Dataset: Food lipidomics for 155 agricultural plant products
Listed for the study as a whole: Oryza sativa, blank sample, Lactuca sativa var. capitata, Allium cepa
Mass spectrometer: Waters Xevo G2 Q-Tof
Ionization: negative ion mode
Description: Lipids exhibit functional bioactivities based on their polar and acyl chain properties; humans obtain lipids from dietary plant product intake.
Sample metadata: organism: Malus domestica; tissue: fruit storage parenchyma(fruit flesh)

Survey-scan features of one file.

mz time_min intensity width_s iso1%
159.976 6.50 3.3e2 3 -
221.843 6.50 1.6e2 4 -
286.760 6.50 9.0e1 2 -
137.009 6.51 1.4e2 4 -
320.718 6.51 4.2e2 5 -
106.038 6.51 1.1e2 2 -
671.456 6.52 3.3e2 2 -
147.018 6.52 1.2e2 2 -
219.847 6.53 3.5e2 2 -
144.923 6.53 1.5e2 6 -
671.469 6.53 4.2e2 2 -
142.881 6.53 2.6e2 3 -
142.885 6.53 2.8e2 3 -
200.859 6.53 2.1e2 2 -
1443.959 6.53 1.0e2 3 -
144.877 6.54 2.7e2 3 -
1032.790 6.54 2.5e2 3 -
855.682 6.54 3.2e2 2 -
692.442 6.55 3.0e2 1 -
197.814 6.55 2.9e2 3 -
101.933 6.55 1.3e2 3 -
136.054 6.55 3.0e2 1 -
227.937 6.55 2.9e2 4 -
123.058 6.55 1.9e2 2 -
322.716 6.56 4.0e2 4 -
299.197 6.56 2.2e2 2 -
102.934 6.56 1.9e2 1 -
1031.785 6.56 3.5e2 6 -
134.038 6.57 9.4e1 2 -
109.043 6.57 4.0e2 2 -
1032.810 6.58 2.7e2 2 -
545.507 6.58 1.1e2 2 -
855.673 6.59 2.3e2 1 -
146.967 6.59 3.9e2 2 -
134.036 6.60 2.0e2 2 -
124.049 6.60 1.9e2 2 -
802.568 6.60 2.2e2 3 -
914.691 6.60 2.0e2 2 -
123.054 6.60 2.9e2 2 -
142.882 6.61 2.4e2 2 -
299.208 6.61 1.9e2 2 -
148.055 6.61 1.5e2 2 -
134.897 6.61 1.4e2 1 -
115.919 6.61 1.4e2 2 -
101.929 6.62 1.8e2 2 -
887.657 6.62 1.4e2 3 -
1057.776 6.62 3.9e2 2 -
255.822 6.62 2.8e2 1 -
854.668 6.62 2.0e2 3 -
121.040 6.62 1.6e2 7 -
183.947 6.62 1.3e2 3 -
1058.804 6.63 3.3e2 2 -
693.455 6.63 3.0e2 4 -
1058.781 6.63 1.9e2 4 -
197.810 6.64 3.2e2 3 -
669.460 6.65 4.0e2 4 -
887.691 6.65 2.2e2 2 -
217.993 6.65 1.8e2 3 -
107.020 6.65 1.6e2 2 -
696.465 6.65 2.7e2 1 -
101.933 6.65 2.0e2 3 -
322.714 6.65 4.7e2 4 -
695.475 6.65 3.6e2 3 -
693.442 6.65 2.2e2 3 -
146.964 6.66 4.6e2 1 -
195.813 6.66 2.0e2 1 -
671.474 6.66 2.8e2 4 -
106.041 6.66 2.3e2 1 -
1059.805 6.66 1.1e2 2 -
142.882 6.67 2.7e2 3 -
219.853 6.67 2.5e2 3 -
182.840 6.67 1.6e2 3 -
124.053 6.67 9.8e1 2 -
299.197 6.67 4.6e2 1 -
324.709 6.67 4.3e2 2 -
109.036 6.67 3.8e2 2 -
195.808 6.68 1.0e2 3 -
115.003 6.69 3.5e2 4 -
159.975 6.69 1.9e2 2 -
146.970 6.69 2.2e2 1 -
107.020 6.70 2.4e2 3 -
156.893 6.70 1.2e2 2 -
695.471 6.70 3.9e2 2 -
670.457 6.70 1.1e2 3 -
183.948 6.70 1.0e2 3 -
115.007 6.71 3.6e2 3 -
160.979 6.71 1.2e2 3 -
123.053 6.72 2.3e2 2 -
886.666 6.72 1.7e2 2 -
102.934 6.72 1.7e2 1 -
101.932 6.72 1.3e2 2 -
669.453 6.72 3.5e2 4 -
299.202 6.72 2.6e2 2 -
695.454 6.73 3.2e2 3 -
195.812 6.73 2.0e2 3 -
255.821 6.73 2.0e2 1 -
286.756 6.73 1.7e2 2 -
299.197 6.74 4.3e2 3 -
142.879 6.74 2.9e2 5 -
692.426 6.74 1.9e2 4 -
691.422 6.74 2.6e2 3 -
134.036 6.74 1.9e2 5 -
148.055 6.74 1.3e2 1 -
121.044 6.74 1.2e2 3 -
300.208 6.74 1.1e2 2 -
144.880 6.75 2.9e2 3 -
134.894 6.75 2.8e2 3 -
219.849 6.75 2.5e2 2 -
187.939 6.76 1.1e2 1 -
157.932 6.77 1.0e2 1 -
197.807 6.77 3.0e2 5 -
803.562 6.77 8.9e1 3 -
142.883 6.77 3.9e2 5 -
695.469 6.77 3.7e2 4 -
122.036 6.77 1.2e2 2 -
696.459 6.78 2.7e2 2 -
669.446 6.78 4.5e2 3 -
1034.791 6.78 2.8e2 2 -
146.965 6.78 2.3e2 2 -
102.933 6.79 2.2e2 2 -
320.717 6.79 4.4e2 4 -
697.466 6.79 1.3e2 2 -
138.015 6.80 2.3e2 1 -
162.895 6.80 3.7e2 2 -
669.464 6.81 3.6e2 2 -
123.055 6.81 2.9e2 2 -
200.855 6.81 1.7e2 2 -
134.897 6.81 1.0e2 2 -
695.450 6.82 2.1e2 1 -
144.927 6.82 1.4e2 2 -
159.976 6.82 3.0e2 2 -
696.468 6.82 2.3e2 2 -
107.027 6.82 1.1e2 2 -
159.064 6.82 3.5e2 1 -
199.807 6.83 9.9e1 3 -
430.623 6.83 1.0e2 2 -
115.003 6.84 4.7e2 2 -
699.497 6.84 1.3e2 2 -
142.886 6.84 2.8e2 2 -
691.432 6.84 3.0e2 1 -
107.023 6.84 2.1e2 2 -
106.043 6.85 1.1e2 5 -
157.935 6.86 2.2e2 2 -
142.884 6.86 1.7e2 2 -
257.821 6.86 1.3e2 1 -
227.931 6.86 2.5e2 1 -
670.461 6.86 1.8e2 3 -
142.879 6.87 3.7e2 4 -
116.931 6.87 2.1e2 2 -
197.806 6.87 3.1e2 2 -
134.894 6.87 3.0e2 2 -
146.967 6.87 3.2e2 3 -
134.038 6.88 1.3e2 3 -
318.716 6.88 1.1e2 1 -
187.941 6.88 9.3e1 3 -
115.005 6.89 3.8e2 6 -
299.203 6.89 2.0e2 2 -
671.472 6.90 3.5e2 3 -
669.453 6.90 3.4e2 3 -
697.468 6.90 2.5e2 1 -
146.970 6.90 1.6e2 2 -
200.861 6.91 2.3e2 3 -
137.008 6.91 1.2e2 2 -
243.955 6.92 2.9e2 2 -
218.001 6.92 1.6e2 3 -
160.842 6.92 1.0e2 3 -
672.472 6.92 2.5e2 2 -
299.205 6.93 4.2e2 2 -
691.427 6.93 3.4e2 5 -
693.441 6.94 2.0e2 2 -
107.026 6.94 1.4e2 2 -
101.937 6.94 1.9e2 3 -
692.441 6.94 1.8e2 2 -
146.880 6.94 1.4e2 1 -
134.896 6.95 1.9e2 2 -
146.965 6.95 3.2e2 3 -
122.034 6.95 1.2e2 3 -
227.934 6.96 9.3e1 3 -
160.892 6.96 1.4e2 2 -
299.200 6.97 3.8e2 3 -
197.809 6.97 2.5e2 4 -
195.811 6.97 1.5e2 3 -
159.976 6.97 2.0e2 2 -
1447.974 6.97 1.5e2 2 116
144.878 6.98 4.4e2 3 -
698.482 6.98 1.1e2 2 -
200.854 6.98 2.8e2 2 -
127.050 6.98 1.2e2 4 -
671.462 6.99 3.2e2 3 -
124.052 6.99 1.2e2 3 -
134.030 7.00 3.6e2 2 -
142.881 7.00 2.9e2 4 -
174.954 7.00 1.3e2 2 -
106.038 7.00 2.0e2 3 -
691.427 7.00 2.9e2 3 -
1447.958 7.00 2.6e2 3 -
136.891 7.01 1.0e2 2 -
669.443 7.01 3.6e2 1 -
150.072 7.01 2.1e2 1 -
1448.950 7.02 2.6e2 3 -
197.805 7.02 1.5e2 3 -
696.460 7.02 1.2e2 3 -
1086.825 7.02 2.4e2 1 -
107.026 7.02 1.7e2 3 -
136.051 7.03 3.3e2 2 -
671.470 7.03 2.6e2 2 -
669.451 7.04 3.5e2 1 -
144.883 7.04 3.5e2 1 -
324.714 7.04 2.4e2 2 -
136.893 7.04 1.3e2 3 -
1085.820 7.05 1.9e2 2 -
106.038 7.05 1.8e2 4 -
318.719 7.05 1.6e2 4 -
115.003 7.06 4.2e2 2 -
670.444 7.06 2.2e2 2 -
261.894 7.07 1.1e2 3 -
219.847 7.08 2.9e2 6 -
121.041 7.08 1.5e2 4 -
146.964 7.08 4.2e2 4 -
123.054 7.08 2.6e2 2 -
107.024 7.08 1.3e2 3 -
691.435 7.09 3.0e2 2 -
322.717 7.09 4.4e2 5 -
669.451 7.09 3.4e2 2 -
197.807 7.09 2.0e2 3 -
195.808 7.09 4.4e2 1 -
221.847 7.09 2.4e2 2 -
200.855 7.10 3.2e2 3 -
182.837 7.10 3.1e2 2 -
119.023 7.10 9.3e1 2 -
430.629 7.11 3.7e2 3 -
695.456 7.11 2.8e2 2 -
197.802 7.11 2.5e2 1 -
185.908 7.11 9.3e1 2 -
142.879 7.11 4.0e2 1 -
243.951 7.11 2.3e2 2 -
134.901 7.11 2.0e2 3 -
195.812 7.12 4.3e2 2 -
136.050 7.12 2.1e2 1 -
199.804 7.12 1.4e2 3 -
693.436 7.12 2.7e2 2 -
115.001 7.13 4.2e2 2 -
299.205 7.13 4.1e2 3 -
318.723 7.13 1.8e2 2 -
107.021 7.13 1.3e2 1 -
138.019 7.14 1.8e2 2 -
144.876 7.14 1.7e2 2 -
221.843 7.14 1.4e2 3 -
754.420 7.14 1.2e2 3 -
691.420 7.15 3.1e2 2 -
102.935 7.15 1.2e2 2 -
144.882 7.15 3.8e2 4 -
142.883 7.15 2.0e2 2 -
148.051 7.15 1.4e2 4 -
324.701 7.16 1.7e2 2 -
318.716 7.16 2.8e2 1 -
123.061 7.17 1.8e2 2 -
320.714 7.17 4.0e2 4 -
187.942 7.17 1.2e2 4 -
221.841 7.18 3.9e2 1 -
219.843 7.18 3.5e2 5 -
121.041 7.18 2.1e2 3 -
159.979 7.18 1.6e2 2 -
134.899 7.19 2.4e2 2 -
181.940 7.19 9.7e1 2 -
106.040 7.19 9.6e1 4 -
136.891 7.19 2.8e2 2 -
1061.819 7.19 2.6e2 3 54
146.964 7.20 3.1e2 2 -
136.048 7.20 1.1e2 2 -
219.848 7.20 4.3e2 6 -
147.029 7.20 1.3e2 2 -
320.719 7.21 4.4e2 2 -
148.055 7.21 2.3e2 1 -
113.001 7.22 1.5e2 2 -
693.446 7.22 1.8e2 4 -
227.941 7.23 1.3e2 2 -
139.006 7.23 3.6e2 2 -
148.051 7.24 1.3e2 3 -
695.464 7.24 3.5e2 4 -
697.487 7.24 1.9e2 2 -
134.896 7.25 1.9e2 2 -
136.049 7.25 1.7e2 4 -
1449.970 7.26 1.2e2 2 -
185.909 7.26 1.2e2 4 -
134.037 7.27 3.8e2 2 -
299.202 7.27 3.8e2 1 -
691.437 7.27 2.2e2 6 -
832.670 7.27 1.9e2 2 -
142.884 7.28 2.2e2 2 -
124.051 7.28 1.1e2 2 -
120.054 7.28 1.1e2 3 -
669.445 7.29 3.1e2 2 -
101.933 7.29 2.8e2 4 -
144.924 7.29 1.4e2 2 -
115.003 7.29 3.8e2 2 -
106.041 7.30 3.1e2 2 -
144.884 7.30 3.1e2 3 -
197.809 7.31 2.7e2 3 -
695.466 7.31 4.6e2 3 -
320.717 7.31 4.2e2 3 -
148.050 7.31 2.2e2 2 -
430.637 7.31 1.7e2 1 -
671.480 7.32 2.0e2 2 -
221.843 7.32 2.2e2 4 -
299.221 7.32 1.6e2 2 -
121.041 7.33 4.0e2 2 -
146.969 7.33 3.0e2 1 -
182.835 7.33 2.4e2 2 -
200.861 7.33 2.3e2 2 -
124.051 7.33 1.9e2 1 -
693.444 7.33 1.1e2 2 -
136.893 7.34 1.6e2 2 -
697.474 7.34 2.0e2 2 -
195.813 7.34 1.4e2 3 -
107.025 7.34 1.1e2 3 -
261.894 7.34 9.1e1 3 -
134.035 7.35 2.6e2 3 -
200.854 7.35 9.5e1 3 -
159.978 7.36 1.7e2 3 -
115.003 7.36 2.6e2 1 -
299.199 7.37 4.3e2 2 -
187.947 7.37 1.8e2 2 -
199.807 7.37 1.4e2 3 -
320.712 7.37 3.6e2 2 -
322.710 7.39 3.5e2 5 -
136.053 7.39 2.3e2 1 -
134.893 7.39 1.9e2 3 -
115.922 7.39 1.2e2 1 -
124.051 7.39 1.4e2 2 -
181.938 7.39 1.2e2 2 -
159.977 7.41 2.4e2 2 -
1113.868 7.41 1.3e2 2 -
107.024 7.41 2.9e2 2 -
142.882 7.41 2.6e2 3 -
137.035 7.41 1.5e2 3 -
219.840 7.41 3.1e2 3 -
299.204 7.43 3.9e2 3 23
669.445 7.43 3.0e2 2 -
673.489 7.43 2.7e2 2 -
199.805 7.43 3.1e2 2 -
197.813 7.43 2.9e2 3 -
115.006 7.43 2.5e2 3 -
146.966 7.43 2.4e2 9 -
148.051 7.43 2.3e2 3 -
123.055 7.43 1.6e2 3 -
195.812 7.44 4.4e2 1 -
696.465 7.44 3.3e2 5 -
320.718 7.44 4.2e2 2 -
243.953 7.44 2.6e2 2 -
227.935 7.44 1.4e2 3 -
324.713 7.45 2.9e2 3 -
671.469 7.45 3.7e2 2 -
219.844 7.45 1.3e2 2 -
322.717 7.45 4.5e2 3 -
669.452 7.46 3.7e2 2 -
255.828 7.46 1.2e2 3 -
142.043 7.46 1.0e2 2 -
121.040 7.46 2.8e2 2 -
671.484 7.48 3.7e2 2 -
102.935 7.48 1.9e2 1 -
219.848 7.48 3.4e2 4 -
101.932 7.48 2.1e2 2 -
115.002 7.49 2.0e2 4 -
324.716 7.49 2.4e2 3 -
159.977 7.49 1.6e2 2 -
671.447 7.50 1.9e2 3 -
187.942 7.50 1.3e2 4 -
197.803 7.50 1.4e2 2 -
693.448 7.52 1.9e2 2 -
261.892 7.52 1.2e2 2 -
142.880 7.52 2.4e2 4 -
146.970 7.52 2.2e2 2 -
137.007 7.52 1.7e2 2 -
320.715 7.53 3.8e2 4 -
669.450 7.53 4.6e2 2 -
943.750 7.54 3.9e2 1 -
159.974 7.54 3.0e2 2 -
157.042 7.54 1.1e2 2 -
243.895 7.54 9.5e1 2 -
115.920 7.55 1.2e2 2 -
219.829 7.55 1.0e2 1 -
144.884 7.55 3.2e2 2 -
115.006 7.55 2.5e2 3 -
144.880 7.56 3.6e2 5 -
144.924 7.56 1.3e2 2 -
318.714 7.56 1.4e2 2 -
134.900 7.56 1.2e2 4 -
106.039 7.57 2.0e2 1 -
322.713 7.58 4.4e2 4 -
101.933 7.58 3.0e2 5 -
197.811 7.58 1.9e2 3 -
102.934 7.58 1.9e2 3 -
159.976 7.59 2.3e2 3 -
200.853 7.59 1.3e2 2 -
118.924 7.60 9.6e1 2 -
127.050 7.60 1.1e2 2 -
123.058 7.61 2.6e2 2 -
696.465 7.61 1.9e2 2 -
693.451 7.61 1.3e2 2 -
